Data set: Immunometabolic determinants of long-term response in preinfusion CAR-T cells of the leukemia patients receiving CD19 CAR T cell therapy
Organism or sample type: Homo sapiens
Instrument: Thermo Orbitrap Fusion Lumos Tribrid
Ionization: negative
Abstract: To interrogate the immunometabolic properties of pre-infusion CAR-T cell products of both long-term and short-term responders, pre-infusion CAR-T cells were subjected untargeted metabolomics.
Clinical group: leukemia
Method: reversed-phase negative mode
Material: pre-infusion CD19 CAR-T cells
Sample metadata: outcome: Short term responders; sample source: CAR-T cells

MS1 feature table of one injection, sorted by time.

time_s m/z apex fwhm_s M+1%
62 399.0091 8.5e4 3 -
62 550.9976 7.5e4 5 -
62 168.9913 6.6e4 5 -
62 557.0054 6.2e4 5 -
62 774.9414 5.8e4 5 -
62 433.0355 5.5e4 4 -
62 333.0611 5.2e4 6 -
62 592.7810 5.0e4 5 -
62 499.0458 4.8e4 3 -
62 261.8061 3.9e5 5 -
62 547.1709 3.7e5 2 -
62 379.0871 2.9e5 5 -
62 673.0195 2.9e5 3 -
62 695.0015 2.9e5 3 -
62 292.9245 2.3e5 4 -
62 836.9425 2.1e5 4 -
62 431.0383 2.0e5 4 -
62 425.0932 1.9e5 4 -
62 493.0387 1.8e5 5 -
62 171.8323 1.5e5 5 -
62 619.0059 1.5e5 5 -
62 225.8293 1.4e5 8 -
62 191.0203 1.2e5 3 -
62 656.9806 1.1e5 3 -
62 612.9976 1.1e5 4 -
62 792.9788 1.1e5 3 -
62 355.0903 1.0e5 3 -
62 348.9722 1.0e5 7 -
62 738.9660 1.0e5 5 -
62 129.0196 1.0e5 70 -
62 553.0602 9.4e4 2 -
62 712.9414 8.8e4 3 -
62 208.8118 7.9e4 6 -
62 934.9206 7.9e4 3 -
62 255.8164 7.0e4 5 -
62 858.9237 6.8e4 3 -
62 174.0890 6.6e4 3 -
62 178.9406 6.6e4 5 -
62 772.7626 6.5e4 3 -
62 732.9576 6.3e4 3 -
62 131.0832 6.1e4 3 -
62 330.8804 5.7e4 4 -
62 260.7682 5.4e4 9 -
62 390.7355 5.3e4 3 -
62 289.0339 4.9e4 5 -
63 175.8405 3.3e5 8 -
63 319.8128 3.3e5 7 -
63 381.8132 2.5e5 6 -
63 321.8098 2.5e5 6 -
63 481.9705 1.8e5 5 21
63 857.1587 1.7e5 3 -
63 181.0393 1.5e5 4 -
63 178.8348 1.3e5 8 -
63 565.9531 1.0e5 5 -
63 219.8397 9.7e4 7 -
63 241.7593 9.2e4 6 -
63 676.9643 8.6e4 5 -
63 912.9380 8.3e4 2 -
63 605.9718 7.5e4 3 -
63 507.9940 7.2e4 3 -
63 383.8100 7.2e4 5 -
63 503.9526 6.6e4 5 -
63 587.1253 5.5e4 3 -
63 118.9000 5.3e4 5 -
63 159.9657 5.2e4 3 -
63 156.9332 5.2e4 6 -
64 117.9291 2.4e5 4 -
64 457.0312 1.8e5 5 32
64 284.8437 1.3e5 8 -
64 403.7951 1.2e5 12 38
64 371.0848 1.0e5 6 -
64 211.0022 8.4e4 7 -
64 326.9911 5.2e4 6 -
64 630.8214 5.1e4 3 -
64 173.8434 3.0e5 8 -
64 245.0443 2.1e5 6 -
64 134.9015 1.3e5 5 -
64 437.0721 1.2e5 5 -
64 190.8634 8.8e4 12 -
64 273.0389 7.7e4 5 -
64 565.0141 6.4e4 3 -
65 375.0716 3.6e5 5 13
65 195.8231 3.1e5 11 -
65 316.7088 2.1e5 10 -
65 314.7118 1.6e5 8 -
65 188.8669 1.5e5 6 -
65 170.8488 1.5e5 8 -
65 161.8432 1.3e5 12 -
65 300.0500 6.9e4 7 -
65 265.8254 6.6e4 10 -
65 243.7569 5.9e4 6 -
65 420.6521 5.4e4 6 -
65 165.0348 3.2e5 4 -
65 195.8211 2.1e5 10 -
65 199.7957 1.7e5 11 -
65 318.7056 1.4e5 9 -
65 195.8261 1.2e5 11 -
65 295.7376 7.1e4 8 -
65 439.0883 5.2e4 4 -
66 377.0875 1.2e5 5 -
66 297.7347 8.6e4 8 -
66 224.8404 7.5e4 10 -
66 168.8329 5.9e4 12 -
66 197.8001 3.8e5 11 -
66 195.8031 3.3e5 11 -
66 195.8044 2.5e5 4 -
66 305.8179 1.5e5 13 -
66 341.7949 1.5e5 10 -
66 363.7767 8.2e4 12 -
66 523.0793 7.6e4 3 -
66 341.7473 6.1e4 8 -
66 320.7033 5.0e4 8 -
66 198.1934 4.9e4 6 -
67 164.8400 2.1e5 10 -
67 152.8846 1.7e5 7 -
67 222.8431 1.2e5 11 -
67 345.0813 6.6e4 4 -
67 262.7655 6.2e4 7 -
67 306.8258 5.0e4 4 -
68 339.7504 1.3e5 8 -
68 210.8429 7.6e4 6 -
68 208.8459 5.8e4 6 -
68 350.7879 5.5e4 6 -
68 399.7540 5.2e4 8 -
68 268.8021 1.4e5 6 -
68 316.8551 1.2e5 10 -
68 166.8368 1.1e5 8 -
68 337.7534 1.0e5 7 -
68 414.7856 8.0e4 7 -
68 343.7919 7.9e4 9 -
68 352.7847 7.4e4 7 -
68 279.7944 6.8e4 8 -
68 281.7914 6.6e4 9 -
68 359.7352 5.2e4 8 -
68 421.7360 5.1e4 8 -
68 450.7626 4.9e4 6 -
69 270.7992 1.0e5 6 -
69 397.7092 6.9e4 7 -
69 361.7325 5.7e4 6 -
69 401.7509 5.5e4 7 -
69 188.8670 1.2e5 3 -
69 266.8052 8.3e4 7 -
69 390.7587 6.3e4 6 -
69 388.7622 6.3e4 7 -
69 326.7614 5.0e4 6 -
70 425.0827 1.8e5 3 -
70 276.8361 6.1e4 10 -
70 447.0649 6.0e4 3 -
70 336.7925 5.5e4 7 -
70 410.7442 4.9e4 7 -
70 587.0318 1.3e5 5 22
70 413.6521 9.5e4 3 -
70 411.6552 7.8e4 3 -
70 415.6492 7.7e4 4 -
70 539.1403 7.4e4 6 -
70 152.0030 5.7e4 3 -
71 174.8878 3.0e5 16 -
71 254.8543 9.7e4 9 -
71 197.8956 8.3e4 12 -
71 334.7958 7.2e4 7 -
71 186.8662 1.5e5 23 -
71 243.7909 1.1e5 18 -
71 126.8812 1.0e5 27 -
71 188.8666 9.8e4 11 -
71 176.8847 9.3e4 19 -
71 233.8607 7.0e4 17 -
71 226.0860 6.7e4 3 -
71 496.7069 5.8e4 4 -
71 347.0763 5.1e4 6 -
72 231.8637 2.7e5 19 -
72 498.7044 6.8e4 4 -
72 200.9672 6.5e4 11 -
72 222.9162 5.9e4 10 -
72 617.9607 5.1e4 12 -
73 170.8713 1.5e5 26 -
73 121.0297 7.3e4 99 -
73 112.9997 2.7e5 15 -
73 442.0044 2.2e5 3 -
73 135.9024 1.9e5 6 -
73 241.7940 1.6e5 19 -
73 201.6825 1.5e5 11 -
73 194.9016 5.1e4 14 -
73 499.9630 5.0e4 3 -
74 559.0457 2.8e5 4 15
74 420.0227 2.1e5 3 -
74 431.1053 2.1e5 3 16
74 493.0039 2.1e5 3 -
74 421.9710 2.1e5 4 -
74 202.1026 2.1e5 5 -
74 555.0042 1.9e5 4 -
74 557.0015 1.6e5 4 -
74 503.0330 1.5e5 3 -
74 495.0014 1.4e5 3 -
74 390.0330 1.2e5 4 -
74 277.7709 1.2e5 11 -
74 279.7678 1.1e5 8 -
74 781.2042 1.1e5 2 -
74 722.1213 1.0e5 2 -
74 779.1601 1.0e5 2 -
74 505.0301 1.0e5 3 -
